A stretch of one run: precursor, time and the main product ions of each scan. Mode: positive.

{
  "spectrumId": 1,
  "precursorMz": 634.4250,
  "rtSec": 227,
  "mass_to_charge": [131.073,147.099,177.073,223.165,245.139,308.174,393.746,442.087,450.054,530.736,565.766,570.304,606.794,617.420,628.012,631.613,632.410,632.440],
  "h": [0.49,1.00,0.49,0.51,0.44,0.55,0.55,0.43,0.48,0.68,0.44,0.49,0.72,0.98,0.63,0.53,0.50,0.57]
}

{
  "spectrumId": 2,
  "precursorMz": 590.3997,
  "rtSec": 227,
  "mass_to_charge": [103.078,133.085,215.111,233.177,247.027,354.969,373.198,402.219,420.208,462.945,484.169,564.279,573.360,574.391,584.776,588.367,588.406,590.407],
  "h": [0.27,1.00,0.29,0.30,0.26,0.27,0.25,0.25,0.24,0.35,0.25,0.27,0.27,0.34,0.31,0.25,0.24,0.94]
}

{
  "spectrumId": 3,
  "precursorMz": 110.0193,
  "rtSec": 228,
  "mass_to_charge": [89.506,90.524,98.513,99.011],
  "h": [0.74,0.26,1.00,0.58]
}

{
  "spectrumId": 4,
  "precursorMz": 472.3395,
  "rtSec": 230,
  "mass_to_charge": [103.077,131.069,133.085,147.096,161.118,219.156,228.116,232.103,266.206,319.203,386.138,394.109,415.018,454.216,455.328,456.317,457.327,469.288],
  "h": [0.25,0.22,0.18,0.20,0.40,0.38,0.16,0.16,0.30,0.15,0.18,0.15,0.16,0.23,1.00,0.31,0.38,0.17]
}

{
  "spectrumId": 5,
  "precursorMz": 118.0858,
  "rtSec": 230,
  "mass_to_charge": [87.924,93.237,118.088],
  "h": [0.04,0.04,1.00]
}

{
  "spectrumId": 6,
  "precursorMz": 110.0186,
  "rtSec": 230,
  "mass_to_charge": [86.999,89.512,98.511,110.021],
  "h": [0.23,0.19,0.47,1.00]
}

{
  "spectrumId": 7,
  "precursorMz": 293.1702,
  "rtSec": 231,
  "mass_to_charge": [95.050,97.105,129.018,157.048,171.120,173.080,185.143,203.093,220.183,229.156,231.087,247.168,248.175,275.141,277.131,288.204,291.162,293.168],
  "h": [0.14,0.14,0.14,0.28,0.15,0.11,0.14,0.82,0.17,0.16,0.17,1.00,0.19,0.12,0.23,0.14,0.19,0.29]
}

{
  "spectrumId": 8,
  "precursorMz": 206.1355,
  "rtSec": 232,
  "mass_to_charge": [76.079,102.060,169.090,171.102,178.122,179.032,188.129,206.139],
  "h": [0.08,0.04,0.03,0.03,0.02,0.03,0.17,1.00]
}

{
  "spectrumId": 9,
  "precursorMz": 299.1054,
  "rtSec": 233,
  "mass_to_charge": [216.102,218.907,253.195,253.248,257.240,258.258,283.166],
  "h": [0.80,0.55,0.80,0.81,0.93,1.00,0.60]
}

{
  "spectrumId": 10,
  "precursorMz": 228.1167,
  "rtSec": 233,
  "mass_to_charge": [107.053,109.105,167.106,172.072,194.982],
  "h": [1.00,0.97,0.55,0.61,0.53]
}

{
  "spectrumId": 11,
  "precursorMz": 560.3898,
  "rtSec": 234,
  "mass_to_charge": [103.080,133.082,163.071,175.134,177.143,212.146,228.125,234.147,250.140,259.165,324.193,421.970,467.302,503.309,543.372,545.376,558.376,560.398],
  "h": [0.10,0.10,0.09,0.09,0.09,0.14,0.16,0.10,0.11,0.09,0.11,0.10,0.09,0.10,0.33,0.11,0.13,1.00]
}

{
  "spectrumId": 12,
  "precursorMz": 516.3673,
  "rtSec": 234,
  "mass_to_charge": [131.101,134.092,147.102,148.994,217.104,219.046,219.154,263.178,277.097,313.116,427.264,461.168,482.136,496.992,499.343,500.359,514.221,514.351],
  "h": [0.30,0.28,0.93,0.33,0.41,0.28,0.33,0.36,0.29,0.48,0.32,0.42,0.33,0.40,0.86,1.00,0.42,0.63]
}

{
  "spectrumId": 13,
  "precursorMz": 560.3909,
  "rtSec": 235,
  "mass_to_charge": [89.056,103.075,152.071,163.073,178.145,201.137,249.172,259.111,293.172,325.225,355.190,377.150,406.103,499.262,541.796,543.375,544.370,557.386],
  "h": [0.21,0.23,0.30,0.22,0.30,0.29,0.24,0.25,0.38,0.29,0.24,0.24,0.23,0.27,0.32,1.00,0.45,0.39]
}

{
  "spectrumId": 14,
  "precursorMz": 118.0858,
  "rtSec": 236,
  "mass_to_charge": [102.553,118.087],
  "h": [0.04,1.00]
}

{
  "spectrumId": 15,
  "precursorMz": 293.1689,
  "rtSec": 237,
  "mass_to_charge": [105.072,123.032,141.096,157.048,173.095,185.095,201.168,202.165,211.150,225.008,229.159,245.191,247.167,248.135,248.178,277.178,277.217,293.173],
  "h": [0.30,0.16,0.19,0.21,0.36,0.20,0.28,0.48,0.20,0.24,0.17,0.20,1.00,0.18,0.17,0.19,0.28,0.50]
}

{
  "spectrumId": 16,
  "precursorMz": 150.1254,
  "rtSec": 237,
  "mass_to_charge": [105.070,107.090,119.084,134.069,140.074],
  "h": [0.78,1.00,0.99,0.51,0.21]
}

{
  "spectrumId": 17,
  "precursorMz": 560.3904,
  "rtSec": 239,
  "mass_to_charge": [101.060,133.089,177.109,193.048,209.110,212.204,229.117,243.063,265.163,277.155,337.238,392.255,469.344,526.775,537.367,540.312,544.376,558.387],
  "h": [0.33,0.51,0.29,1.00,0.29,0.21,0.22,0.23,0.26,0.23,0.30,0.27,0.25,0.22,0.24,0.24,0.37,0.34]
}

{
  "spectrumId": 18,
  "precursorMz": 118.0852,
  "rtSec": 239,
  "mass_to_charge": [91.054,118.088],
  "h": [0.28,1.00]
}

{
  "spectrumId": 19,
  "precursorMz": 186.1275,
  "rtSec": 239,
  "mass_to_charge": [75.030,99.062,127.094,128.093,130.148,132.963,144.960,145.106,146.105,146.157,163.117,164.117,167.146,172.965,186.131],
  "h": [0.20,0.10,0.41,0.16,0.21,0.17,0.19,0.46,0.35,0.02,0.92,0.28,0.14,0.22,1.00]
}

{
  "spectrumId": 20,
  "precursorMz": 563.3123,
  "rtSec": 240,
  "mass_to_charge": [133.085,177.117,193.051,194.056,199.124,209.015,237.074,238.080,240.113,278.155,368.729,369.696,380.661,394.190,475.091,509.762,543.377,563.306],
  "h": [0.34,0.24,1.00,0.65,0.36,0.27,0.41,0.34,0.25,0.28,0.28,0.30,0.34,0.26,0.28,0.32,0.35,0.35]
}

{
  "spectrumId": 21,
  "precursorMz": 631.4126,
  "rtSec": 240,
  "mass_to_charge": [113.058,133.091,145.119,147.096,161.116,212.202,218.142,239.154,279.229,302.690,344.248,351.113,353.718,404.186,409.274,420.173,430.219,563.027],
  "h": [0.21,0.47,0.21,0.22,0.24,1.00,0.22,0.25,0.24,0.27,0.22,0.21,0.20,0.23,0.21,0.22,0.38,0.24]
}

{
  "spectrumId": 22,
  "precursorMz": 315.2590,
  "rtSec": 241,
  "mass_to_charge": [212.201,213.205],
  "h": [1.00,0.15]
}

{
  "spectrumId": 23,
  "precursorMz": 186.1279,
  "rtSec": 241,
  "mass_to_charge": [103.056,127.093,130.074,131.122,145.106,149.098,157.052,163.118,164.117,167.150],
  "h": [0.16,1.00,0.28,0.06,0.54,0.29,0.15,0.45,0.17,0.40]
}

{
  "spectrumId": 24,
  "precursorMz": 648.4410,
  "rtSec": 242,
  "mass_to_charge": [86.097,87.046,133.073,136.076,145.084,161.119,228.117,259.210,263.186,321.039,327.184,382.168,391.173,530.645,633.420,646.285,646.367,646.451],
  "h": [0.62,0.89,0.59,0.61,0.49,0.51,0.54,0.54,0.50,0.60,0.46,0.54,0.48,0.47,0.50,0.66,0.65,1.00]
}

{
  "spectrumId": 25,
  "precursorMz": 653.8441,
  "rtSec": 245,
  "mass_to_charge": [133.086,193.047,228.125,237.079,255.151,281.105,298.134,310.171,325.125,379.937,393.225,457.241,520.037,525.582,541.257,613.334,629.011,651.374],
  "h": [0.71,1.00,0.50,0.91,0.36,0.46,0.38,0.46,0.42,0.38,0.54,0.43,0.45,0.35,0.35,0.37,0.37,0.41]
}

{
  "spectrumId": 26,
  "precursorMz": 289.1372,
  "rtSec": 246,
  "mass_to_charge": [120.109,121.032,161.058,162.060,171.080,181.832,183.020,191.151,216.148,221.039,228.119,229.122,243.145,253.154,255.231,258.836,258.897],
  "h": [0.29,0.22,1.00,0.14,0.20,0.05,0.05,0.20,0.15,0.05,0.31,0.12,0.20,0.28,0.06,0.14,0.05]
}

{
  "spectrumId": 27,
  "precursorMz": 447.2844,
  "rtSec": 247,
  "mass_to_charge": [85.063,99.117,103.072,177.060,193.024,193.051,228.116,254.003,327.189,329.206,333.213,348.216,352.167,395.991,411.247,420.229,431.162,443.022],
  "h": [0.79,0.64,0.61,1.00,0.66,0.76,0.64,0.63,0.58,0.53,0.56,0.75,0.84,0.53,0.56,0.64,0.52,0.65]
}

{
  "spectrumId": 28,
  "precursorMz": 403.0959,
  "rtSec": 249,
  "mass_to_charge": [118.056,130.053,149.022,193.050,194.053,237.074,297.039,298.040,341.068,341.114,342.072,343.063,359.072,360.080,361.077,385.091,386.093,387.094],
  "h": [0.03,0.03,0.06,1.00,0.12,0.47,0.07,0.04,0.34,0.04,0.03,0.03,0.33,0.09,0.04,0.72,0.18,0.04]
}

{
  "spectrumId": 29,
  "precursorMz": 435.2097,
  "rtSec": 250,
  "mass_to_charge": [211.111,213.127,228.121,235.105,237.129,239.139,243.142,248.118,251.141,265.156,311.161,321.147,339.159,340.165,357.167,397.197,415.211,416.216],
  "h": [0.23,0.18,0.16,0.14,0.21,0.20,0.14,0.14,0.14,0.18,0.36,0.44,0.77,0.21,0.48,0.45,1.00,0.31]
}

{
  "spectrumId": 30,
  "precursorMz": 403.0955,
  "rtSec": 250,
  "mass_to_charge": [149.023,193.050,194.053,237.075,238.074,297.030,341.014,341.067,342.062,343.074,359.074,360.078,367.267,385.091,385.159,386.094,387.100,387.248],
  "h": [0.03,1.00,0.08,0.29,0.04,0.04,0.04,0.42,0.05,0.03,0.37,0.15,0.03,0.66,0.04,0.15,0.03,0.03]
}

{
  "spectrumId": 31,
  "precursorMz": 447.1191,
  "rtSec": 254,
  "mass_to_charge": [170.096,193.050,200.154,228.119,229.129,237.081,328.106,341.063,359.086,385.073,395.970,408.178,408.318,409.133,427.289,429.115,431.305,445.284],
  "h": [0.13,0.24,0.12,1.00,0.21,0.13,0.11,0.15,0.16,0.10,0.14,0.10,0.11,0.13,0.12,0.13,0.11,0.15]
}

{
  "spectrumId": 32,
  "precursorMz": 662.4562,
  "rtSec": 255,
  "mass_to_charge": [89.061,163.057,204.125,219.162,225.126,234.158,255.217,267.035,274.150,309.275,335.195,342.187,345.111,350.152,359.211,366.039,399.217,662.455],
  "h": [0.44,0.44,0.44,0.38,0.47,0.55,0.40,0.40,0.39,0.37,0.37,0.38,0.34,0.35,0.60,0.42,0.41,1.00]
}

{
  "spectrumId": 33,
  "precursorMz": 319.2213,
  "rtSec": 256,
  "mass_to_charge": [123.117,125.094,147.119,179.104,193.129,199.149,201.167,203.181,204.185,213.163,215.180,255.208,273.222,274.230,277.181,301.217,302.218,317.224],
  "h": [0.19,0.12,0.18,0.14,0.21,0.37,0.11,0.89,0.14,0.26,0.18,0.50,1.00,0.31,0.44,0.55,0.25,0.14]
}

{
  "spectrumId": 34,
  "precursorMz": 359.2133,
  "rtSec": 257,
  "mass_to_charge": [193.052,199.141,203.187,217.159,253.061,261.330,271.063,272.095,290.150,299.165,301.194,301.218,303.112,319.228,324.205,340.185,341.209,357.195],
  "h": [0.40,0.45,0.65,0.57,0.39,0.49,0.69,0.55,0.45,0.97,0.58,0.78,0.64,1.00,0.47,0.56,0.64,0.40]
}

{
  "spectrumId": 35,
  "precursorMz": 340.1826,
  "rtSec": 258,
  "mass_to_charge": [111.082,123.110,166.052,175.113,207.117,210.192,232.171,278.181,279.176,287.201,290.017,299.163,300.168,317.172,320.906,321.166,322.208,323.221],
  "h": [0.14,0.09,0.07,0.10,0.07,0.12,0.05,0.25,0.08,0.06,0.10,1.00,0.30,0.11,0.12,0.07,0.10,0.07]
}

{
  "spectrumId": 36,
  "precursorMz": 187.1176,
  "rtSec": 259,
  "mass_to_charge": [95.087,97.063,145.075,145.105,163.114,183.136],
  "h": [0.60,0.11,1.00,0.59,0.71,0.34]
}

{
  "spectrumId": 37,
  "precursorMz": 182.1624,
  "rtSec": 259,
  "mass_to_charge": [97.969,131.981,140.963,141.958,141.982,143.030,155.975,156.141,157.144,165.141,182.162],
  "h": [0.87,0.28,0.24,1.00,0.20,0.23,0.35,0.38,0.26,0.25,0.43]
}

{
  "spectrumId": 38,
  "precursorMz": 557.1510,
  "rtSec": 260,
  "mass_to_charge": [86.096,133.088,173.077,177.113,199.134,209.110,231.118,249.170,265.166,281.203,309.185,353.220,389.178,393.204,415.258,430.229,503.300,555.316],
  "h": [0.22,0.43,0.18,1.00,0.15,0.12,0.16,0.13,0.13,0.13,0.15,0.24,0.16,0.12,0.18,0.15,0.15,0.13]
}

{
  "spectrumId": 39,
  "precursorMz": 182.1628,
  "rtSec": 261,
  "mass_to_charge": [95.970,97.971,140.042,141.959,159.096,163.957,164.802,166.978,182.163],
  "h": [0.31,1.00,0.39,0.67,0.07,0.07,0.07,0.24,0.60]
}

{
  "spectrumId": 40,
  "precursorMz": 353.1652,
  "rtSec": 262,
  "mass_to_charge": [98.988,133.100,243.174,249.036,257.193,268.080,271.201,287.202,289.223,305.205,306.232,307.185,312.025,333.211,334.212,335.134,336.234,337.199],
  "h": [0.74,0.72,0.72,0.86,1.00,0.88,0.78,0.97,0.81,0.90,0.82,0.73,0.83,0.82,0.85,0.78,0.94,0.94]
}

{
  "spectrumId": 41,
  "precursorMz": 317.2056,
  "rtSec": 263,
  "mass_to_charge": [99.033,142.940,145.102,155.096,171.048,171.078,171.115,173.130,177.127,183.119,185.135,253.203,254.186,271.197,273.215,281.206,299.171,299.203],
  "h": [0.15,0.16,0.14,0.20,0.12,0.12,0.20,0.18,0.13,0.34,0.15,0.37,0.17,0.13,0.17,0.13,0.15,1.00]
}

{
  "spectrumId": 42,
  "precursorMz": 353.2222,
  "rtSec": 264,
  "mass_to_charge": [111.080,117.091,153.069,217.158,218.153,227.138,228.119,241.198,242.198,252.149,269.197,287.193,289.218,313.888,319.187,335.247,337.198,351.209],
  "h": [0.40,0.46,0.56,1.00,0.39,0.46,0.36,0.62,0.58,0.44,0.48,0.35,0.58,0.40,0.48,0.39,0.39,0.77]
}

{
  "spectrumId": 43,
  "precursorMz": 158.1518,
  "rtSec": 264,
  "mass_to_charge": [84.107,158.149],
  "h": [0.05,1.00]
}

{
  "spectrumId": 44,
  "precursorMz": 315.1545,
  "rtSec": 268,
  "mass_to_charge": [97.103,107.085,157.065,185.096,187.075,194.897,197.134,213.089,226.133,227.142,227.189,243.207,257.156,269.190,271.172,271.207,278.059,299.198],
  "h": [0.21,0.18,0.21,0.22,1.00,0.20,0.30,0.30,0.26,0.37,0.18,0.18,0.28,0.35,0.27,0.20,0.19,0.32]
}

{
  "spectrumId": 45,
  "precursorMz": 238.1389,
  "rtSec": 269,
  "mass_to_charge": [178.120,192.141,216.965,219.954],
  "h": [1.00,0.14,0.05,0.09]
}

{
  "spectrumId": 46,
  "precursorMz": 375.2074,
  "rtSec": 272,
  "mass_to_charge": [90.084,134.090,173.116,177.103,192.186,308.086,310.192,316.194,317.204,326.118,331.184,340.233,349.212,360.218,373.196],
  "h": [0.18,1.00,0.23,0.46,0.77,0.29,0.41,0.73,0.56,0.16,0.77,0.69,0.56,0.66,0.91]
}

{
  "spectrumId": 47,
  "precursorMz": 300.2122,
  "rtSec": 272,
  "mass_to_charge": [119.089,165.132,201.084,221.151,226.217,239.232,241.140,253.175,255.211,265.184,273.044,283.203,285.231],
  "h": [0.08,0.25,0.13,0.11,1.00,0.19,0.13,0.18,0.29,0.21,0.13,0.17,0.19]
}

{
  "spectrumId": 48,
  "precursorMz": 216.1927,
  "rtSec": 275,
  "mass_to_charge": [121.109,147.068,150.070,199.170,200.175,216.193],
  "h": [0.05,0.05,0.23,0.17,0.14,1.00]
}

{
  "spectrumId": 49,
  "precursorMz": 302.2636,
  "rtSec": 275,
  "mass_to_charge": [131.087,183.176,226.220,236.241,248.088,249.234,255.218,256.185,257.223,264.235,265.236,266.246,267.248,280.123,283.097,283.201,284.266,302.263],
  "h": [0.11,0.16,0.42,0.08,0.10,0.12,0.12,0.16,0.08,0.09,0.15,1.00,0.46,0.11,0.09,0.16,0.21,0.18]
}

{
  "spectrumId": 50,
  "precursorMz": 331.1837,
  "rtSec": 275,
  "mass_to_charge": [153.072,185.131,187.070,199.147,203.104,203.139,205.164,213.130,215.105,217.173,222.118,230.174,235.020,241.196,247.102,259.128,287.204,329.275],
  "h": [0.50,0.42,0.46,0.38,0.62,0.44,0.40,0.53,0.60,0.53,0.38,0.46,0.64,0.47,0.52,0.40,1.00,0.81]
}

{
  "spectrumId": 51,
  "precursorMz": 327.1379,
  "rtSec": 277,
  "mass_to_charge": [84.081,119.085,139.112,163.984,239.056,240.231,243.237,261.184,263.042,265.167,275.115,289.141,291.188,303.290,309.215,311.180,325.199,325.274],
  "h": [0.54,0.43,0.43,0.30,0.34,1.00,0.40,0.49,0.52,0.30,0.50,0.34,0.64,0.40,0.53,0.69,0.67,0.60]
}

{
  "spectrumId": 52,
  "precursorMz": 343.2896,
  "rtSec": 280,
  "mass_to_charge": [240.232,241.237],
  "h": [1.00,0.17]
}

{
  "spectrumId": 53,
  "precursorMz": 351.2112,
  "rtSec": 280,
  "mass_to_charge": [107.086,167.109,168.112,215.140,222.172,241.190,243.212,245.156,259.205,267.093,287.201,288.200,289.211,305.214,317.214,333.205,333.308,334.223],
  "h": [0.23,0.27,0.10,0.11,0.09,0.10,0.18,0.09,0.12,0.10,0.78,0.18,0.25,0.11,0.14,1.00,0.09,0.09]
}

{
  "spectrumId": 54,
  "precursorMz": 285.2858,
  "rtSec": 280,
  "mass_to_charge": [159.965,183.174,240.233,241.234,261.824],
  "h": [0.02,0.04,1.00,0.24,0.03]
}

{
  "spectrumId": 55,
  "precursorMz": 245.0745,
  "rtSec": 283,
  "mass_to_charge": [154.165,169.056,198.219,199.224,203.105,204.071,204.090,226.027,226.175,243.189,245.076],
  "h": [0.09,0.08,0.13,0.07,0.07,0.03,0.02,0.04,0.06,0.06,1.00]
}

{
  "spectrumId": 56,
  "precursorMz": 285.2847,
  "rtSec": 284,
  "mass_to_charge": [133.100,151.054,171.114,172.039,196.106,198.033,223.146,226.219,228.953,240.231,241.239,241.831,245.070,247.726,251.194,257.184,267.170,283.166],
  "h": [0.05,0.09,0.10,0.05,0.13,0.09,0.10,0.10,0.03,1.00,0.17,0.06,0.06,0.05,0.08,0.06,0.09,0.05]
}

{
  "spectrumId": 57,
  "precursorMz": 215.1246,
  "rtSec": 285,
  "mass_to_charge": [105.055,107.088,131.934,178.175,193.008,195.171,207.900,209.982,215.121],
  "h": [1.00,0.32,0.37,0.40,0.15,0.29,0.08,0.41,0.55]
}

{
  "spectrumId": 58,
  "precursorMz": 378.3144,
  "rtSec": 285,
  "mass_to_charge": [132.102,183.966,206.132,212.241,229.070,258.153,260.126,272.256,279.213,286.244,286.272,287.294,351.124,360.190,376.236,376.305,376.344,378.317],
  "h": [0.08,0.10,0.07,0.08,0.08,0.07,0.07,0.07,0.07,0.10,0.13,0.09,0.08,0.07,0.07,0.10,0.19,1.00]
}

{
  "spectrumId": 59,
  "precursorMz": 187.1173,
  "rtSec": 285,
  "mass_to_charge": [81.062,117.935,124.044,160.105,163.116,187.120],
  "h": [0.23,0.14,0.05,0.10,0.26,1.00]
}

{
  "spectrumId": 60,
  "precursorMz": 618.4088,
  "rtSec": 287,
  "mass_to_charge": [133.087,155.097,206.058,212.133,212.231,227.929,247.076,281.109,353.214,359.208,385.103,402.163,415.972,530.395,531.404,560.410,567.582,616.395],
  "h": [0.48,0.22,0.30,0.21,0.28,0.29,0.21,0.39,0.24,0.25,0.36,0.35,0.21,0.22,0.22,1.00,0.22,0.23]
}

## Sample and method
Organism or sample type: Homo sapiens
MS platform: maXis
Preparation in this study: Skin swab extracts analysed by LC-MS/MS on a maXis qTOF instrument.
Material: skin swab extract
Dataset: skin swabs
Tags: skin swabs, lesions
Accession: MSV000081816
